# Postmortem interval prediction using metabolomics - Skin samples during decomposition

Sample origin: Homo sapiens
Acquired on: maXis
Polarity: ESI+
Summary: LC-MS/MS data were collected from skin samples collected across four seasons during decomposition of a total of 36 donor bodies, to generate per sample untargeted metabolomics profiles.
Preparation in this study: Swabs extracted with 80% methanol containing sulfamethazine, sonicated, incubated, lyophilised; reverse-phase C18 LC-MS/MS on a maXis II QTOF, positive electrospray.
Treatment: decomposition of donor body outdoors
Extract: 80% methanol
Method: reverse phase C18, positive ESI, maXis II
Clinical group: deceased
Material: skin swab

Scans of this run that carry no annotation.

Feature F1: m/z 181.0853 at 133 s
m/z: 99.039 110.029 113.964 138.026 149.050 159.929 159.969 163.067 177.967
RA: 529 999 632 235 808 882 338 455 661

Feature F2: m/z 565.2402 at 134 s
m/z: 172.992 251.071 251.124 252.125 261.064 263.168 269.051 337.099 338.107 343.085 353.125 364.037 365.082 365.139 366.136 407.064 463.124 541.062
RA: 43 77 999 263 48 36 39 105 69 49 46 40 43 298 102 37 44 41

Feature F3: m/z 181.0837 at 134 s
m/z: 83.038 119.087 125.968 141.928 163.057 163.133 165.096 176.976 177.982
RA: 802 999 802 901 549 591 492 746 647

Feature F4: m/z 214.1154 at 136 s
m/z: 91.048 107.051 135.075 151.054 163.048 163.079 167.039 167.070 168.081 179.100 195.092 195.112 197.119 198.175 214.117
RA: 149 196 47 333 196 290 376 999 78 274 243 376 51 247 462

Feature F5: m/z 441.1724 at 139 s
m/z: 133.053 148.998 171.113 192.077 199.064 205.085 211.090 213.084 223.094 233.080 251.110 252.133 261.103 267.116 313.065 325.099 352.118 441.176
RA: 86 83 75 74 68 68 84 70 73 879 70 74 68 103 70 84 106 999

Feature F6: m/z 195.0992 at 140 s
m/z: 159.109 167.071 179.086 180.079 181.088 195.097
RA: 171 199 199 114 183 999

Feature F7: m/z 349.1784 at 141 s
m/z: 125.055 131.075 143.080 157.049 163.088 175.100 183.141 185.078 192.070 207.064 221.101 223.078 225.065 277.144 330.157 331.192 347.239 349.182
RA: 80 86 75 73 113 91 74 176 76 93 118 98 83 73 111 70 140 999

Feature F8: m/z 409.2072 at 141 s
m/z: 95.025 97.069 167.077 209.076 233.084 241.147 251.124 255.065 275.117 282.077 301.167 346.147 391.188 392.173 392.198 407.137 407.191 409.208
RA: 108 118 114 219 126 236 180 101 145 163 120 114 385 134 168 114 215 999

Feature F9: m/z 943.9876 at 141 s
m/z: 235.095 243.086 251.125 311.043 335.934 338.039 366.127 394.118 407.058 418.055 453.468 475.184 483.071 631.868 645.774 701.202 833.250 943.992
RA: 171 179 177 108 149 121 105 334 193 132 149 127 119 152 138 121 132 999

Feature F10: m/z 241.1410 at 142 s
m/z: 113.064 123.074 126.007 154.089 163.070 164.075 177.091 179.105 198.121 200.187 205.078 205.109 207.136 215.030 225.098 225.144 231.076 241.141
RA: 65 44 57 59 93 111 46 27 45 61 40 63 22 52 38 53 43 999

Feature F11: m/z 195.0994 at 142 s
m/z: 94.080 101.067 107.053 137.052 153.092 154.062 163.012 164.073 179.074
RA: 964 999 928 749 768 803 446 981 874

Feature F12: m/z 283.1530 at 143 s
m/z: 107.083 110.978 139.108 143.104 157.110 209.090 213.187 225.103 228.205 247.239 248.244 264.162 265.116 265.144 265.226 265.251 266.261 281.130
RA: 393 338 426 349 360 387 382 480 327 535 371 387 409 999 344 792 355 486

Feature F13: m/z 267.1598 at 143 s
m/z: 81.039 93.072 99.048 111.042 147.008 155.114 160.996 167.095 207.044 207.094 207.139 209.096 209.117 210.046 221.067 249.109 250.100 259.011
RA: 382 554 390 390 421 429 336 507 406 351 312 421 468 531 336 999 703 343

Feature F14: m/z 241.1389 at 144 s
m/z: 83.083 105.037 135.081 136.086 143.110 153.068 164.099 174.972 181.056 181.088 189.135 193.089 195.106 200.186 205.127 207.139 210.036 241.140
RA: 69 92 72 67 49 77 71 55 73 55 56 55 72 72 70 110 77 999

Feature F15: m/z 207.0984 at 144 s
m/z: 94.076 95.088 99.925 105.030 113.063 146.091 149.064 149.107 163.016 174.107 189.092 191.068
RA: 605 973 395 657 605 684 881 907 526 237 736 999

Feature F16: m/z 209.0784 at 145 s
m/z: 85.068 105.846 109.063 119.071 149.059 160.997 167.105 173.092 184.059 191.109 192.097 193.053 209.078
RA: 32 9 39 25 190 36 35 65 36 35 22 25 999

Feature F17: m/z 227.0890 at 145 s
m/z: 105.016 113.064 121.104 124.116 133.098 139.007 139.076 147.108 149.065 151.113 153.079 155.046 171.065 181.048 190.112 209.152 211.096 227.088
RA: 133 126 154 358 124 124 158 129 225 170 129 220 140 723 207 237 533 999

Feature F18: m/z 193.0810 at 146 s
m/z: 163.041 174.091 174.113 175.159 177.084 193.082
RA: 110 104 110 110 78 999

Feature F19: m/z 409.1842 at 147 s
m/z: 106.029 109.032 124.041 127.042 153.037 183.053 184.070 218.024 225.056 229.117 235.102 250.043 339.217 345.103 407.069 407.160 407.184 409.186
RA: 215 608 756 419 195 187 246 181 187 430 187 260 484 184 232 506 487 999

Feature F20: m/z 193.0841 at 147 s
m/z: 107.079 151.105 161.065 164.995 175.064 175.082 175.140 193.081
RA: 95 109 57 98 98 87 77 999

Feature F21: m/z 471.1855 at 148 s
m/z: 165.012 181.047 191.170 207.097 209.080 233.006 233.090 234.080 243.089 259.073 261.109 262.083 262.116 268.100 285.134 301.064 469.156 471.185
RA: 94 102 94 85 79 84 140 125 79 81 405 82 106 81 82 99 107 999

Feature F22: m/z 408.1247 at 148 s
m/z: 124.037 178.052 211.129 234.077 235.115 237.116 250.072 267.056 268.086 278.164 284.206 299.146 300.119 301.046 309.065 349.181 391.199 393.146
RA: 276 264 349 306 294 325 527 411 258 527 331 337 454 282 306 999 454 331

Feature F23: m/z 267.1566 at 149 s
m/z: 83.088 129.090 135.122 146.050 159.088 163.119 163.137 169.059 170.082 187.075 189.090 191.114 193.174 226.120 230.949 237.042 249.114 249.152
RA: 148 165 158 136 136 131 131 133 233 143 131 177 133 177 143 221 999 172

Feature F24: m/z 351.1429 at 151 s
m/z: 93.077 194.968 196.033 199.102 207.083 209.085 209.115 223.060 239.105 265.118 285.111 298.130 303.125 315.115 333.129 335.315 349.172 351.140
RA: 225 259 225 395 299 280 339 228 419 210 237 253 210 999 728 247 265 947

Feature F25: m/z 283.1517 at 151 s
m/z: 101.092 105.039 109.092 137.130 140.114 181.149 185.146 209.070 224.094 230.101 242.993 247.149 247.244 265.144 265.251 266.145 281.136 283.150
RA: 34 36 29 30 39 30 38 34 32 44 46 37 72 169 115 38 44 999

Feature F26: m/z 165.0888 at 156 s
m/z: 105.035 107.046 123.008 132.052 147.114
RA: 999 285 391 293 308

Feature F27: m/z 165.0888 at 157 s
m/z: 105.032 161.018 165.089
RA: 280 95 999

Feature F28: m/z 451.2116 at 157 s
m/z: 152.043 165.086 207.066 233.081 239.131 241.085 265.118 267.126 267.151 279.114 311.181 329.146 347.146 407.149 418.990 434.164 435.210 451.207
RA: 120 122 189 231 196 128 195 183 276 112 145 141 191 133 149 132 139 999

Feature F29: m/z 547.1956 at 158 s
m/z: 233.080 235.091 337.103 338.040 338.093 338.115 339.099 339.134 365.096 365.129 387.133
RA: 140 25 999 23 104 149 47 26 23 43 31

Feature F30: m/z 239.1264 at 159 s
m/z: 81.072 99.048 99.080 105.031 107.090 117.093 123.017 123.084 139.075 140.066 163.044 163.074 183.064 199.102 221.113 222.153 222.193 223.095
RA: 144 136 155 180 163 272 163 185 155 158 444 999 166 155 297 163 161 169

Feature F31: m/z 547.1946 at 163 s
m/z: 233.079 337.102 338.104 365.102 365.137 386.194
RA: 102 999 135 22 74 24

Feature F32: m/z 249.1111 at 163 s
m/z: 105.037 131.084 135.082 144.054 152.114 159.079 173.092 185.106 187.077 189.074 191.097 204.071 205.048 213.124 223.123 233.061 234.102 249.108
RA: 47 35 35 43 45 48 44 42 58 47 80 85 41 37 37 39 36 999

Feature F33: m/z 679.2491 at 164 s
m/z: 337.101 338.093 365.134 366.139 367.149
RA: 565 116 999 236 63

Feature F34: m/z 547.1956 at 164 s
m/z: 233.077 337.103 338.046 338.106 339.116 342.105 365.131
RA: 200 999 26 212 36 22 65

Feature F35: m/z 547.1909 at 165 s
m/z: 233.045 233.081 307.158 337.003 337.104 338.104 339.101 365.142 545.198
RA: 31 122 40 27 999 188 35 36 22

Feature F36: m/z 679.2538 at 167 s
m/z: 337.105 338.105 339.116 365.135 366.139 367.128
RA: 523 114 35 999 259 34

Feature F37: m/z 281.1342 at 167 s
m/z: 95.089 122.045 123.046 127.039 139.022 140.043 161.135 165.062 165.094 167.145 195.145 199.162 207.103 247.124 251.132 265.136 271.044 281.135
RA: 50 38 101 46 38 38 42 52 44 41 38 51 70 50 106 51 41 999

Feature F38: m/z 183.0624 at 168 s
m/z: 108.962 123.044 128.072 141.955 159.975 165.097 167.105 183.065
RA: 65 78 84 95 103 151 54 999

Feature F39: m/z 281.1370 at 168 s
m/z: 96.094 97.069 112.080 122.006 125.099 139.030 142.121 183.035 195.104 207.085 217.049 225.116 240.050 251.074 263.127 265.056 265.199 275.152
RA: 601 520 693 663 999 510 490 500 530 612 846 897 601 571 612 755 652 683

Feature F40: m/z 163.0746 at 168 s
m/z: 105.008 105.033 105.143 106.036 121.023 123.077 124.035 130.064 131.061 137.099 144.078 163.073
RA: 84 334 24 105 127 159 35 157 93 105 86 999

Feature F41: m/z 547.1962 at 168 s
m/z: 101.064 165.040 233.079 267.158 268.084 286.098 315.120 337.030 337.102 338.107 339.112 401.158
RA: 21 24 155 26 33 21 20 56 999 166 55 34

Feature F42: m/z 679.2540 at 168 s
m/z: 163.066 337.106 337.165 338.111 339.099 339.146 365.135 366.140 367.115 367.150
RA: 24 602 21 107 25 22 999 316 31 27

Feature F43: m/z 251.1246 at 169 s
m/z: 84.047 99.047 99.083 127.075 137.067 150.996 153.130 154.125 161.094 163.076 189.049 197.009 201.003 205.107 217.070 247.043 249.093 251.121
RA: 54 48 52 50 49 36 81 112 49 72 49 31 51 49 38 55 41 999

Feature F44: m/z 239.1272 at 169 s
m/z: 105.012 105.034 107.088 111.069 112.974 117.084 123.112 125.098 147.070 163.077 164.086 179.094 181.095 183.092 195.127 212.088 221.162 223.125
RA: 180 377 159 144 153 206 133 203 174 999 236 136 265 141 165 127 130 306

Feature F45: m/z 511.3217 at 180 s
m/z: 181.051 182.045 219.090 242.059 267.154 268.112 268.156 269.160 273.106 291.080 301.092 326.090 343.100 351.167 509.263
RA: 313 21 26 23 999 23 173 22 43 24 21 30 56 20 42

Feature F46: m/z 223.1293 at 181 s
m/z: 133.023 139.079 145.120 158.061 165.089 181.151 188.076 191.012 197.011 204.135 205.005 205.072 205.089 207.109 207.141 208.037 215.017 223.130
RA: 49 60 42 40 37 44 31 38 76 78 37 51 38 49 77 42 33 999

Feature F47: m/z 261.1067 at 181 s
m/z: 98.987 100.066 105.036 107.078 109.065 160.990 183.125 185.141 189.111 209.154 219.072 227.132 227.156 243.142 243.165 245.142 245.172 261.106
RA: 36 45 32 50 48 41 32 45 45 72 33 85 64 37 43 67 31 999

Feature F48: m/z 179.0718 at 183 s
m/z: 89.058 99.036 101.013 101.099 105.032 105.077 119.041 133.065 147.045 148.050 161.055 161.078 163.130 164.041 177.003
RA: 166 285 37 163 435 173 143 222 222 176 106 209 999 196 186

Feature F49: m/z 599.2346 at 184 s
m/z: 181.050 182.050 205.083 217.076 218.087 233.077 235.094 236.099 257.132 265.105 283.144 325.073 343.098 344.116 365.132 401.162 437.174 440.141
RA: 999 76 216 68 69 66 154 105 90 339 199 74 195 67 115 131 76 100

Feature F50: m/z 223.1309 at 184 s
m/z: 127.068 131.036 161.008 163.135 164.079 164.122 165.089 179.112 180.098 181.120 189.022 191.229 193.136 204.109 205.166 207.097 207.140 223.133
RA: 112 85 89 82 109 107 114 112 90 89 87 112 89 92 77 75 181 999

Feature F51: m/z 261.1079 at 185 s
m/z: 105.025 107.085 123.072 125.096 157.104 165.125 171.086 180.111 183.133 185.153 189.112 207.136 225.035 225.150 226.118 226.156 227.139 261.109
RA: 56 38 51 40 36 46 49 35 50 40 40 193 38 363 54 127 48 999

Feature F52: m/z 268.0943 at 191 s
m/z: 107.048 110.960 123.032 150.991 153.083 154.062 159.115 185.036 191.072 203.064 207.141 209.113 233.163 249.116 249.143 250.129 250.167 251.113
RA: 563 618 536 599 463 591 491 445 954 427 436 500 718 999 899 636 445 799

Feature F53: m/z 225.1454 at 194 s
m/z: 85.086 97.063 99.045 109.073 133.099 149.062 153.097 165.127 167.081 167.099 181.052 185.089 205.088 206.131 208.092 209.113 209.159 225.143
RA: 57 56 55 47 59 66 92 47 64 52 59 47 56 47 57 67 75 999

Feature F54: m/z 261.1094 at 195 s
m/z: 99.023 105.038 108.016 150.105 159.042 161.116 183.112 183.123 187.134 217.078 224.139 227.161 243.089 243.129 243.174 259.167 261.106
RA: 85 54 53 77 42 49 40 51 55 63 60 53 56 115 77 54 999

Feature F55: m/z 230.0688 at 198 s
m/z: 105.032 106.037 145.020 149.063 150.064 160.989 163.019 179.004 181.015 181.037 196.919 197.013 207.050 212.095 215.024 219.022 225.069 230.069
RA: 999 101 163 257 397 178 105 173 124 128 84 600 164 345 692 90 108 873

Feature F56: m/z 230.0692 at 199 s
m/z: 95.083 104.995 105.033 135.117 145.016 149.050 149.063 150.059 160.990 178.997 195.120 195.141 197.008 212.105 213.149 215.015 216.016 230.070
RA: 218 211 999 224 211 291 234 589 279 272 224 621 509 202 336 669 195 708

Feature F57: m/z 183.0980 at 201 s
m/z: 81.064 106.056 136.121 137.053 159.968 165.001 165.093 165.124 166.092 181.125 183.099
RA: 86 81 113 25 65 70 185 115 120 118 999

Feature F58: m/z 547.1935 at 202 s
m/z: 233.078 234.080 337.102 338.106 339.108
RA: 123 27 999 156 37

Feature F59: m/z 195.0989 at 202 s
m/z: 91.048 107.072 145.069 169.123 172.975 177.078 177.099 177.125 178.133 179.099 195.098
RA: 124 108 77 97 122 112 79 65 102 75 999

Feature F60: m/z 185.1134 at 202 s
m/z: 101.023 139.114 149.096 153.108 155.110 167.107 185.113
RA: 101 76 58 101 106 246 999

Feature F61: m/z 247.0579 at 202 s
m/z: 105.007 105.036 115.079 138.123 145.089 149.062 150.050 171.070 178.996 189.086 189.112 190.095 190.103 193.098 211.137 219.143 228.136 247.059
RA: 101 39 102 63 73 70 116 113 64 126 60 56 79 116 69 53 56 999

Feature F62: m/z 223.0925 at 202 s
m/z: 97.066 97.972 105.033 126.995 139.067 149.063 153.100 161.992 165.121 170.952 177.047 179.109 188.071 204.060 207.142 216.034 217.114 223.094
RA: 81 98 107 74 21 26 84 35 65 44 135 60 77 95 65 98 100 999

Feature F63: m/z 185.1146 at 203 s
m/z: 85.055 95.089 96.045 99.052 115.062 124.067 125.046 163.025 163.100 166.006 167.097 181.120 182.131 185.113
RA: 82 95 53 72 99 133 77 51 102 107 97 82 58 999

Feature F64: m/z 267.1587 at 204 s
m/z: 95.087 102.051 121.070 127.078 154.030 161.063 162.072 175.082 177.088 188.086 191.176 200.984 209.115 219.014 219.053 221.088 233.072 233.190
RA: 703 752 617 752 629 678 666 838 777 777 728 752 752 678 801 999 641 740

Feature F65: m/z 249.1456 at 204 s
m/z: 95.079 105.033 106.069 110.064 126.041 144.088 156.134 158.069 158.986 196.987 201.029 213.155 215.029 230.152 231.120 232.142 233.119 249.144
RA: 19 29 26 30 22 6 32 7 19 31 28 19 19 19 17 23 13 999

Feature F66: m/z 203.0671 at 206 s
m/z: 90.063 107.044 119.004 121.103 160.969 176.954 178.999 180.986 184.173 185.118 187.095 200.976
RA: 802 511 383 511 360 616 999 581 349 128 825 581

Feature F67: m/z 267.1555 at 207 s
m/z: 95.084 105.033 132.049 142.976 153.091 161.097 166.070 173.090 178.100 196.102 207.102 233.117 233.159 249.091 249.129 249.148 259.120 265.126
RA: 408 999 317 461 346 274 269 418 307 269 566 283 278 278 269 326 322 379

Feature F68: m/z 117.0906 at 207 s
m/z: 75.045 87.044 89.037 89.063 117.093
RA: 105 87 92 308 999

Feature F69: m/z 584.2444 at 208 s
m/z: 106.026 107.048 124.038 184.071 187.086 187.114 223.110 267.160 268.083 269.077 269.094 279.116 286.091 287.072 287.093 337.107 351.204 584.251
RA: 78 181 110 144 65 85 60 87 999 75 70 61 267 78 79 109 67 555

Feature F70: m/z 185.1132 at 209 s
m/z: 93.072 99.086 105.075 109.104 121.103 123.068 124.090 125.061 139.113 161.904 163.088 163.118 166.111 167.102 179.987 185.115
RA: 106 112 109 71 146 52 63 58 45 106 52 292 65 82 37 999

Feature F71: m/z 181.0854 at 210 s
m/z: 104.996 105.034 105.123 111.120 123.046 124.053 155.112 159.967 163.073 163.130 165.089 175.015 181.084
RA: 52 844 21 52 999 45 59 47 108 36 50 54 636

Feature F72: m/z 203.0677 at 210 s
m/z: 77.037 97.103 97.988 115.005 121.093 139.117 144.088 149.021 184.031 185.119 186.119 197.021
RA: 458 429 458 429 495 999 131 439 327 448 121 458

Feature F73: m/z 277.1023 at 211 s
m/z: 105.035 106.033 137.093 173.053 173.072 199.080 210.919 215.026 217.059 233.147 235.088 235.181 242.146 246.088 259.079 260.191 260.288 273.086
RA: 999 511 670 726 692 579 783 511 590 692 511 511 624 556 613 647 500 681

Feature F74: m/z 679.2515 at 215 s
m/z: 337.104 338.104 339.095 365.054 365.136 365.192 366.139 367.138
RA: 475 104 29 47 999 42 214 43
